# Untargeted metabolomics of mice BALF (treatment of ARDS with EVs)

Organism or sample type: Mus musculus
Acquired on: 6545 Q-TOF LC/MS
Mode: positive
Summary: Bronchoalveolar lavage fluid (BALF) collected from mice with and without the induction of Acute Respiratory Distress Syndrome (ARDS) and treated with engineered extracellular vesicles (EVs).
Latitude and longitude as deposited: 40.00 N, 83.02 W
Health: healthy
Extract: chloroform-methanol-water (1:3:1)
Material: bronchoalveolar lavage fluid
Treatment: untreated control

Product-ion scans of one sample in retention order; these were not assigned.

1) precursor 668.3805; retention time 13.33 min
mz,intensity
282.2047,67
409.1639,828
410.1660,99
619.0884,21
627.2407,22
632.6010,22
636.3657,21
644.1843,20
664.4207,23
668.3805,999

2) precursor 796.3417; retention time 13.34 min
mz,intensity
409.1636,206
410.1671,225
411.1686,19
713.5417,10
764.8860,5
781.7279,10
789.1755,16
789.3417,24
793.1306,24
793.1938,30
794.6928,25
796.3412,999

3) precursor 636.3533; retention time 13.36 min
mz,intensity
409.1648,993
410.1655,165
540.0038,29
589.7960,29
605.1311,21
608.0955,22
626.7145,59
627.9937,59
628.0726,25
629.1503,58
632.1284,47
632.6747,59
636.3522,999

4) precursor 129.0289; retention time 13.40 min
mz,intensity
51.9406,43
55.0039,6
55.0532,30
84.9601,46
85.0118,15
97.0050,193
100.9333,127
100.9649,6
101.0375,51
101.0582,70
109.0259,55
110.9738,20
111.0440,59
111.0762,6
111.1177,54
111.1390,8
129.0307,999

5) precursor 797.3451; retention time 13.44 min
mz,intensity
410.1698,253
411.1722,190
698.2177,135
722.4192,134
740.2708,139
752.0815,134
773.8087,133
790.5172,134
790.6214,163
792.7150,135
793.0109,152
793.0964,171
794.5902,152
794.8364,162
795.2666,139
795.3773,157
795.6901,145
797.3442,999

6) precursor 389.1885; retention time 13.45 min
mz,intensity
105.0704,157
106.0737,132
107.0740,53
128.0413,34
249.1349,82
257.1521,76
269.1297,36
271.1780,71
283.1093,85
339.2449,23
354.2007,74
356.8322,20
356.9967,80
357.0266,73
357.2076,42
358.1120,12
358.1835,20
389.1857,999

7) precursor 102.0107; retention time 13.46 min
mz,intensity
58.0222,54
68.9807,26
69.9837,504
88.0455,19
92.9582,33
102.0107,999

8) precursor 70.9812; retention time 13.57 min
mz,intensity
70.5025,83
70.9810,362
71.0490,999
71.0920,17
71.1536,10
71.2325,19

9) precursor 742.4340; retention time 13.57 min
mz,intensity
399.2004,27
575.9547,51
670.2178,49
708.3192,52
721.3109,46
721.4248,49
722.9326,53
725.9278,50
732.1115,53
733.7451,45
738.1039,51
738.8483,50
739.5762,101
739.6754,60
739.9487,49
740.1927,52
740.3029,43
742.4377,999

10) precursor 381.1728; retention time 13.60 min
mz,intensity
67.0532,131
89.0577,108
105.0701,110
174.0749,253
181.0488,117
194.0921,111
208.1059,193
209.1179,135
213.1143,90
242.9768,114
248.0095,97
253.1101,152
261.0897,127
288.8729,84
321.1965,132
324.3963,133
337.1486,79
381.1678,999

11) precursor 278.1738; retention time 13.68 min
mz,intensity
83.0843,174
84.9594,265
105.0687,27
129.9857,219
140.9146,176
140.9368,35
184.8290,173
203.0418,121
213.9333,85
215.1218,290
215.1981,9
227.1851,21
234.9528,70
241.9437,24
246.9710,99
260.2285,24
278.1755,999

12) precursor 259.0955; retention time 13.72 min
mz,intensity
88.9775,285
100.9754,345
124.9363,235
128.9662,496
141.1178,231
150.1022,383
150.1482,231
162.9444,236
164.8735,583
169.0522,430
189.1279,205
195.9244,412
197.0296,999
212.9320,459
213.0267,365
227.0365,602
239.9277,287
259.0928,291
